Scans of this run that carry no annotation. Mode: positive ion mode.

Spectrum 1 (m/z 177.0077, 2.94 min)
76.9972 10
77.9859 5
86.0026 20
86.9932 11
87.9978 7
95.0091 100
96.0067 34
97.0044 8
104.0142 45
105.0122 6
107.9924 3
108.9965 5
116.0074 12
117.0048 10
118.0019 4
118.9987 3
125.0101 6
147.0056 4

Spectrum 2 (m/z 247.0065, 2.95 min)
90.9038 14
105.0700 6
108.9145 11
121.1031 5
125.0016 28
140.9980 12
143.0130 38
143.9841 44
153.8952 30
159.0086 100
168.9196 36
168.9917 40
171.9058 43
173.0973 6
186.9289 63
187.0029 72
189.9162 16
229.1242 5

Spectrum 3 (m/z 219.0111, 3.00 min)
97.0123 6
99.0001 10
118.0143 4
121.1047 4
123.0688 4
125.9745 7
127.9696 7
134.9608 5
140.9933 13
143.9344 5
143.9832 22
152.9620 4
155.0631 4
158.9565 11
159.0063 100
168.0399 4
174.1463 4
203.9853 4

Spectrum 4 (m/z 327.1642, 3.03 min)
79.0201 96
119.0866 19
143.0872 23
147.0800 22
155.8938 20
160.1214 13
161.0975 13
170.9173 36
171.9093 13
173.9006 24
185.1320 34
188.9277 40
189.1293 29
203.1432 24
220.0745 13
231.1392 97
248.9312 33
249.1494 100

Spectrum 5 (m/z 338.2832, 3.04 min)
70.0626 3
97.0768 5
100.0764 4
101.9498 4
116.0695 12
123.0898 3
125.1075 7
137.9706 3
142.0869 16
154.1365 3
162.0613 2
166.1348 6
197.9794 5
215.9861 4
226.1559 43
227.1587 4
228.1968 3
338.2807 100

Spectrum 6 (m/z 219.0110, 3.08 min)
90.9578 7
91.0529 8
98.9618 6
107.0332 11
110.9859 8
140.9969 14
141.9893 8
143.9265 7
143.9848 83
147.9388 9
152.9688 7
158.9731 15
159.0078 100
161.0104 9
177.0215 6
179.0128 6
200.9972 7
219.0131 12

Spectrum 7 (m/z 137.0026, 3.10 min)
76.9864 8
77.0154 6
77.9870 29
86.0030 47
86.9917 65
87.9215 6
87.9913 9
95.0095 72
95.9976 100
97.0065 11
100.9834 6
102.9534 6
104.0143 41
105.0095 13
108.0099 16
116.0072 11
120.9612 7
125.0080 4

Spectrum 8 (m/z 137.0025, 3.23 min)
72.9412 3
74.0096 4
76.9970 9
77.9860 31
79.0206 7
86.0013 31
86.9916 62
87.9270 5
87.9845 3
89.9948 3
95.0092 100
95.9991 53
97.0024 10
100.9371 3
100.9921 3
104.0164 19
107.0008 9
116.0051 21

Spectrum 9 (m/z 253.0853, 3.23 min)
104.0143 24
116.0076 55
116.9985 39
134.9798 95
136.0396 15
143.0800 20
152.0632 55
152.9876 42
153.0682 100
154.0781 27
156.0878 15
170.0726 37
170.9989 18
171.0818 20
179.0592 39
185.0975 20
213.0930 24
214.0902 15

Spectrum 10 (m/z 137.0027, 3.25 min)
72.9898 5
74.0119 5
77.9864 39
78.9874 5
79.0002 4
86.0032 45
86.9916 90
87.9255 13
88.0001 13
95.0075 100
96.0001 90
99.0026 9
102.9528 6
104.0137 65
107.0014 5
109.9782 4
116.0059 25
118.9473 5

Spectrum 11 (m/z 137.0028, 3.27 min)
74.0119 8
76.9970 7
77.9887 17
86.0033 14
86.9931 70
87.9271 3
87.9840 4
88.9874 3
95.0091 100
95.9997 66
97.9986 3
99.0040 2
101.9948 3
104.0141 34
107.9898 8
116.0058 19
118.0029 3
125.0128 7

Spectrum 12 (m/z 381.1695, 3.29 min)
79.0218 5
103.0590 8
105.0708 8
120.0820 7
121.0661 7
134.1175 9
135.0820 6
149.0618 6
188.1483 5
189.0771 6
197.0849 5
202.0635 20
236.1431 15
240.0794 6
282.1483 22
288.0267 5
372.2258 5
381.1719 100

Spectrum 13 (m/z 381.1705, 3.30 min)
102.0510 8
105.0705 19
119.0875 15
134.9785 8
145.0908 15
151.0701 14
154.0307 9
162.9759 8
179.1104 8
197.0833 9
197.9977 8
202.0603 12
221.0069 11
233.0377 10
236.1421 30
242.0448 8
282.1480 79
381.1703 100

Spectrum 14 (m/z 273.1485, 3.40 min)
79.0212 11
106.9932 7
108.0570 11
116.9105 19
120.9285 8
121.9465 8
125.0019 15
134.0705 8
134.9229 20
142.0752 10
151.9470 8
152.9295 26
157.0107 17
170.9499 8
172.9517 8
185.0086 12
194.9898 65
273.1465 100

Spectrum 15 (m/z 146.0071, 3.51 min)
72.9308 19
76.9861 12
79.0171 14
85.9048 24
85.9914 15
86.9927 17
87.9905 17
90.9500 18
94.9452 15
95.0096 100
95.9996 61
100.9424 13
104.0142 36
106.9301 16
108.9536 13
116.0081 18
118.9410 17
134.9210 14

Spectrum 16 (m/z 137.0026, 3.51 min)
69.9837 5
77.9888 23
78.0125 5
79.0231 8
86.0011 11
86.0849 8
86.9909 56
87.9289 4
87.9995 9
95.0094 100
95.9986 69
97.0071 15
97.9950 5
104.0147 52
107.0010 4
109.9875 4
116.0041 6
118.9507 4

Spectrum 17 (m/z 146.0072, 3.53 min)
70.9577 20
72.9356 30
77.9871 51
78.0115 14
86.0040 30
86.9947 33
87.0925 17
88.9661 18
90.9461 21
95.0084 100
95.9988 61
97.0017 16
104.0128 14
106.9253 13
108.9591 22
116.0073 28
134.9210 39
136.9182 19

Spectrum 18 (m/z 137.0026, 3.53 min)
76.9949 18
77.9879 33
79.0241 11
86.0026 25
86.9927 84
87.0165 5
87.9280 6
87.9929 13
90.0016 5
92.9962 6
95.0094 100
95.9984 71
100.9799 5
104.0150 66
105.0159 6
106.9989 5
116.0057 38
125.0112 14

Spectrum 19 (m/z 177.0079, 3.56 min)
76.9970 6
78.9932 7
86.0020 30
86.9994 11
95.0093 100
96.0070 31
97.0036 7
104.0139 57
105.0136 10
108.9963 14
113.0181 5
116.0060 35
117.0031 14
118.0010 15
125.0125 11
126.0088 8
127.0050 4
147.0066 13

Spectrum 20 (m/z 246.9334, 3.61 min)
90.9037 26
108.9174 7
117.9800 5
124.9993 11
140.9969 17
143.0097 23
143.9850 14
153.8952 55
159.0069 76
168.9190 37
168.9953 15
171.9059 63
173.9017 6
186.9292 100
187.0027 31
189.9158 20
204.9341 7
215.1448 7

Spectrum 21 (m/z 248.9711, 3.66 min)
92.8960 15
110.9093 21
119.0867 17
133.0209 15
137.9294 22
143.0897 14
155.8924 67
157.1041 37
159.0093 18
160.0853 20
161.0904 20
170.9165 41
171.8981 33
173.9007 100
174.1001 14
186.9288 18
188.9253 68
206.9407 21

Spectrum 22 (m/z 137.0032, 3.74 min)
77.9667 5
77.9878 35
84.0984 7
86.0020 10
86.9919 93
95.0092 100
95.9990 77
97.9954 8
99.0055 5
99.9866 5
102.9549 4
104.0141 48
105.0070 7
108.0121 8
109.0047 4
118.9466 10
123.9511 4
125.0126 5

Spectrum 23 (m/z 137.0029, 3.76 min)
77.9863 22
78.0043 5
78.9930 6
79.0181 9
86.0014 25
86.9469 11
86.9924 83
87.9300 12
90.9646 6
95.0083 100
95.0715 5
95.9990 81
97.0006 23
99.0076 12
101.0178 5
104.0143 34
116.0057 5
125.0133 12

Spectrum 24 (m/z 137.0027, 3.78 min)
76.9954 4
77.9865 19
79.0496 5
86.0020 23
86.9925 38
87.9274 5
87.9966 6
92.9913 6
95.0094 100
95.9978 44
97.0016 8
102.9505 7
104.0139 31
105.0144 5
107.9864 5
108.9961 6
116.0064 19
116.1134 6

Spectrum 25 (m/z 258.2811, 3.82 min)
79.0185 5
101.9507 94
102.9482 7
119.9608 100
137.9711 40
138.9128 5
152.9527 6
153.9406 5
155.9811 62
165.8815 4
174.9920 7
181.0164 7
193.9653 5
197.9738 47
198.9159 6
215.9880 36
234.9508 7
258.2788 49

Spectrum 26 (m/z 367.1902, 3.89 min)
79.0099 8
95.0879 7
124.0760 6
128.0644 8
139.0680 6
155.0251 8
188.0838 7
188.9735 7
194.0211 12
198.9920 9
203.1014 8
204.0274 8
217.0400 7
231.0959 9
232.9960 8
234.8902 7
270.8710 7
367.1866 100

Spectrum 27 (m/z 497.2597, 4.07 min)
148.0516 7
151.0745 7
164.0846 4
166.0638 20
167.0696 8
168.0810 4
181.0871 100
182.0914 11
195.1030 4
209.1159 7
219.1381 3
220.1467 13
221.1189 3
236.1418 3
251.1651 27
252.1713 3
419.2436 55
420.2476 9

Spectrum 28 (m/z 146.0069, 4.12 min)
70.9718 11
78.9868 12
80.9766 8
86.9156 5
88.9120 11
95.0097 100
104.0136 37
116.0041 21
120.0312 8

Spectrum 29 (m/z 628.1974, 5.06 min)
73.0454 18
91.0570 24
149.0468 12
167.0563 19
223.0636 48
225.0433 100
226.0428 16
281.0511 13
283.0294 18
285.0106 47
297.0815 11
299.0622 84
300.0621 20
355.0699 81
356.0705 19
359.0292 17
371.1015 54
372.0989 13

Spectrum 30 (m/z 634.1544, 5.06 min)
177.0214 1
199.1574 1
200.9694 1
217.0464 1
288.0190 2
325.8782 1
334.2512 1
357.0718 1
359.1868 1
377.0996 1
455.9177 1
475.1997 2
519.6046 2
549.3118 2
574.6395 1
582.0844 2
622.8154 1
634.1531 100

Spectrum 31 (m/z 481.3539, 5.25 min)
76.0319 4
79.0161 3
114.0904 2
137.0585 2
184.8886 3
195.0030 2
228.0399 2
242.2901 3
254.2860 5
264.1129 2
276.0242 2
295.0247 2
304.8030 2
313.1450 3
389.7136 2
403.3278 3
464.3938 2
481.3495 100

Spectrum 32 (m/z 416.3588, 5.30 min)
72.0441 5
79.0199 100
79.0506 6
83.0821 9
95.0864 11
97.0668 5
97.1026 8
121.1015 5
128.1084 7
135.1179 5
149.1280 6
156.1402 6
163.1509 5
303.3137 10
321.3170 24
322.3228 5
338.3421 95
339.3466 10

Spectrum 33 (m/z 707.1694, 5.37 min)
80.9529 1
91.0554 1
142.9398 1
147.1059 2
168.0582 1
169.0572 1
248.2006 1
270.9747 1
291.2006 1
301.0579 3
357.0918 1
360.0279 1
363.0343 1
371.1595 1
372.0914 1
449.1101 1
631.1513 1
707.1703 100

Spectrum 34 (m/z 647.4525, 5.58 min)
128.9557 1
135.0796 1
167.0472 1
335.0524 1
342.0306 1
359.0594 1
405.1954 2
423.2052 3
441.0180 1
479.2233 1
517.3075 1
517.3565 1
535.3235 11
536.3360 5
576.3809 1
587.5553 1
588.4536 1
647.4536 100

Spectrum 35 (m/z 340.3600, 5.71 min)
71.0490 2
79.0213 2
103.0550 2
107.0808 3
115.0195 2
130.1218 2
136.0844 3
185.0769 2
186.9913 3
196.8663 3
228.8936 2
245.0235 2
258.2640 2
282.3187 2
282.9254 2
337.7780 2
340.3580 100

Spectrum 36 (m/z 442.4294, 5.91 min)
74.0576 5
115.9628 5
116.0698 18
117.0714 3
158.9669 6
199.1742 4
228.2091 5
252.2706 22
268.2997 4
270.2812 34
271.1510 3
271.2844 6
312.2910 46
313.2948 14
330.3015 100
331.3070 13
424.4130 9
442.4243 33

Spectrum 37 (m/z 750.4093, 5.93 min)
147.1161 2
269.0977 2
271.0781 1
331.1478 3
333.0709 3
387.2054 3
487.1856 3
631.4257 1
653.3174 2
677.3166 1
693.3541 10
694.3584 5
695.3535 4
709.3839 100
710.2623 1
710.3895 35
711.3839 33
712.3851 4

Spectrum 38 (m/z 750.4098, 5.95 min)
219.0940 1
269.0939 1
331.1454 3
333.0672 3
387.2093 3
471.1556 2
487.1844 3
489.1867 1
637.2901 1
653.3175 2
693.3513 15
694.3535 6
695.3513 5
696.3536 1
709.3848 100
710.3879 31
711.3845 28
712.3812 3

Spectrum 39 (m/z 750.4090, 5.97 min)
147.1168 2
269.0967 1
331.1452 4
333.0685 2
387.2075 3
471.1519 2
487.1806 3
489.1779 2
631.4315 1
653.3219 3
693.3508 13
694.3550 6
695.3527 5
709.3828 100
710.3871 36
711.3080 2
711.3840 31
712.3834 4

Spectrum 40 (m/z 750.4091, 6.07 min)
147.1162 5
219.0972 2
331.1447 6
333.0669 2
387.2033 2
471.1477 3
487.1819 2
488.1831 3
505.1969 2
521.2305 2
653.3153 3
693.3488 21
694.3512 7
695.3656 5
709.3834 100
710.3846 38
711.3875 34
712.3813 5

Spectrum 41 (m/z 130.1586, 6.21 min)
116.9692 10
130.1600 100

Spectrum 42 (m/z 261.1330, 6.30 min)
91.0526 8
92.9463 7
104.0564 4
105.0332 4
122.9218 4
147.0724 4
152.9815 10
153.9611 4
154.9834 6
161.0949 8
164.9527 6
170.9992 19
176.0005 6
177.0147 8
180.9919 4
190.9892 4
256.8895 4
261.1347 100

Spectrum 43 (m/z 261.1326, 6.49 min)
93.9559 4
121.0672 4
128.0684 4
145.0636 7
156.0500 5
156.9530 8
161.1008 7
164.9598 4
170.9885 6
180.9908 3
182.9442 5
186.0389 4
194.0093 11
214.9754 4
228.8944 5
230.8729 4
234.9024 4
261.1336 100

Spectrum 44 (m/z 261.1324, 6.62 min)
79.0201 4
91.0493 4
96.0808 5
131.0931 4
145.0607 4
152.9429 4
152.9869 4
170.9933 12
172.9635 4
175.9929 6
184.9342 4
188.9968 5
227.2835 8
228.8940 4
238.8925 4
245.0786 4
251.9121 7
261.1310 100

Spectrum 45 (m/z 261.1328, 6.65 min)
74.9370 4
92.9466 3
93.0718 4
105.0706 3
111.0858 3
132.0563 3
152.9847 4
156.0983 3
171.0001 7
172.0021 5
189.0932 7
191.0026 3
192.8651 3
194.0121 10
236.9001 4
238.8808 3
246.8139 4
261.1301 100

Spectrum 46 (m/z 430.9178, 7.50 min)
90.9777 100
91.0533 3
108.0879 3
138.1282 7
158.9670 89
159.9659 4
189.0556 4
204.9527 3
226.9248 8
226.9545 71
227.0365 5
227.9589 2
229.7780 2
263.1347 3
287.1562 6
295.0855 5
295.1317 3
347.0297 2

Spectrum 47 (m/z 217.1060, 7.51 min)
80.9461 22
124.9231 12
126.9569 11
148.9866 13
157.0741 10
217.1078 100

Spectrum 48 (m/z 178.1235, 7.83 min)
90.0468 1
91.0539 100
92.0618 4
95.0545 2
96.9376 1
114.9506 2
119.0504 23
135.0942 1
138.1051 1
178.1244 14

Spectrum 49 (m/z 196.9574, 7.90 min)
71.9526 17
73.9402 13
79.0203 11
85.9178 14
103.9238 11
109.0537 12
125.0024 12
125.9563 14
133.9149 17
134.9563 100
136.9281 12
136.9593 11
137.9471 19
150.9552 30
152.9694 60
154.9887 16
174.9774 21
182.9433 11

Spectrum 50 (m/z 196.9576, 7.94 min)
71.9303 13
79.0208 17
87.9060 18
101.9139 11
108.9629 21
109.0080 21
119.9339 22
120.9410 15
124.0073 11
129.9974 11
132.9071 12
134.9550 100
151.9241 13
152.9672 76
155.9544 16
169.1275 11
187.0066 28
196.9584 13

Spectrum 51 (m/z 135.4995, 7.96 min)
72.9340 38
74.9507 16
77.9869 42
83.0511 12
85.9950 20
86.9915 100
87.9079 21
90.9473 65
94.9822 16
95.0106 88
95.9994 84
97.0035 15
99.9537 11
100.9522 14
102.9482 19
104.0151 79
105.0060 12
107.9522 12

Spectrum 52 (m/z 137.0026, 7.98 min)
77.9866 29
79.0188 4
86.0029 20
86.9917 87
87.9281 5
87.9982 10
90.9471 5
95.0089 100
95.9992 72
97.0021 7
99.0068 7
104.0141 53
107.0012 6
107.9892 5
108.0080 3
116.0073 20
118.9470 5
125.0103 10

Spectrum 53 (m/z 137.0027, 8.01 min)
74.0105 4
76.9962 5
77.9872 26
78.9918 3
79.0197 3
86.0024 16
86.9915 73
87.9959 11
95.0092 100
95.9984 74
96.9965 5
102.9556 5
104.0138 59
107.0013 3
107.9887 3
116.0054 26
118.9922 2
125.0106 7

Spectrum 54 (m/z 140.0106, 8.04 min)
73.9510 11
78.9968 77
80.9919 30
81.9858 16
86.9924 13
88.9526 15
90.9862 21
97.0066 77
97.9925 9
99.0034 71
102.9945 10
110.0089 49
117.0053 12
118.9983 20
124.9669 100
127.9552 13
134.9664 16
137.9430 13

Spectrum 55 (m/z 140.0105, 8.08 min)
71.9289 10
78.9955 37
80.9914 13
88.9935 20
89.9979 9
97.0075 100
98.0067 9
99.0032 66
100.0069 8
110.0103 16
115.0152 13
117.0114 26
118.9955 7
124.9619 31
125.0018 9
125.9691 15
126.9850 17
131.9996 9

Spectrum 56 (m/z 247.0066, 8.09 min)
90.9015 10
99.0013 3
108.9140 3
125.0027 24
125.9747 6
140.9957 16
143.0126 47
143.9852 27
153.8943 19
159.0078 100
166.9944 5
168.9190 23
168.9904 25
171.9044 34
186.9290 37
187.0017 71
189.9155 7
204.9389 7

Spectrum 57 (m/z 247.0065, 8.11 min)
90.9033 15
108.9149 5
109.9761 5
125.0015 18
140.9961 21
143.0123 39
143.9837 26
144.0158 7
153.8941 12
159.0080 100
168.9182 19
168.9931 29
171.9059 36
171.9768 3
186.9290 40
187.0027 66
189.9151 4
204.9369 4

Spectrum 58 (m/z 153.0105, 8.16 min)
72.9340 15
78.9956 35
79.0204 14
90.9491 22
97.0072 100
100.9455 10
101.0115 12
106.9741 8
108.9574 15
110.0198 17
118.0168 19
123.0084 14
138.9527 9
138.9997 8
140.9809 21
141.0157 22
141.9865 8
150.9573 10

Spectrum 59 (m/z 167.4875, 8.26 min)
79.0208 29
90.9486 47
97.0076 21
100.0024 88
101.9985 87
108.0174 28
109.0043 21
110.0100 28
111.0025 16
123.9937 16
125.9631 16
134.9173 43
134.9565 100
138.9525 24
138.9900 21
150.9527 26
152.9306 25
152.9676 59

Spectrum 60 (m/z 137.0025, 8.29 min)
69.9839 4
74.0137 5
74.9730 3
76.9991 5
77.9881 33
78.9960 3
86.0025 22
86.9922 52
87.9967 4
88.9146 6
92.0806 6
95.0087 92
95.9991 100
97.0069 10
100.9446 4
104.0138 48
116.0056 13
125.0125 4

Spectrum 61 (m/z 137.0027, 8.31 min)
76.9969 4
77.9867 29
78.9869 9
85.9854 6
86.0031 14
86.9758 9
86.9925 56
87.9981 19
95.0091 100
95.9978 71
97.0034 11
99.0106 5
104.0156 41
116.0060 8
116.9972 4
122.0924 4
125.0124 11
126.9701 4

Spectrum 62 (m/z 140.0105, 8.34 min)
74.9842 9
78.9947 27
79.0184 14
80.9895 12
81.0152 6
88.9922 16
95.9952 12
97.0075 100
99.0032 85
108.9905 7
109.9924 6
110.0098 19
117.0155 14
122.9493 7
125.0023 22
125.9898 7
127.9477 10
131.9994 11

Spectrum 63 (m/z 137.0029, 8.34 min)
74.0099 10
80.0119 3
86.0024 14
86.9928 35
91.9867 3
95.0088 100
95.9983 48
97.0013 5
98.1312 3
104.0133 36
105.9412 3
107.0053 4
108.0105 8
109.9873 4
116.0059 14
116.9924 3
120.9612 4
125.0112 3

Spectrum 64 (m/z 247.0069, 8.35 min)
90.9030 12
97.0047 3
125.0029 14
125.9738 4
131.0847 3
140.9955 12
143.0118 32
143.9842 28
144.0165 5
152.9287 4
153.8945 13
159.0076 100
168.9182 10
168.9918 31
171.9048 16
171.9767 3
186.9292 25
187.0031 69

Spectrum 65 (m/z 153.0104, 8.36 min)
72.9368 15
78.9946 23
79.0197 9
87.9053 9
88.9928 12
90.9485 17
90.9792 11
97.0079 100
104.9976 13
108.9591 12
110.0184 8
118.0172 17
120.9400 8
123.0088 22
139.0009 8
140.9817 24
141.0166 29
141.9872 9

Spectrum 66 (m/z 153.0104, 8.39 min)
72.9339 5
78.9966 28
79.0189 6
90.9482 25
97.0084 100
101.0147 15
104.9589 5
104.9948 10
109.0145 5
110.0175 18
115.0192 14
120.9399 7
123.0081 13
124.9891 6
139.0004 5
140.9794 20
141.0171 21
141.9864 12

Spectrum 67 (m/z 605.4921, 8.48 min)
95.0124 8
137.9231 11
150.9486 10
152.9503 61
155.9317 22
170.9576 100
171.9603 20
173.9469 12
188.9698 31
245.9441 13
247.9330 20
259.9342 8
433.9447 13
545.4837 48
545.9622 11
545.9877 14
546.4828 16
575.4745 12

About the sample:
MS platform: Maxis II HD Bruker q-TOF
Run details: run type: standard
Project: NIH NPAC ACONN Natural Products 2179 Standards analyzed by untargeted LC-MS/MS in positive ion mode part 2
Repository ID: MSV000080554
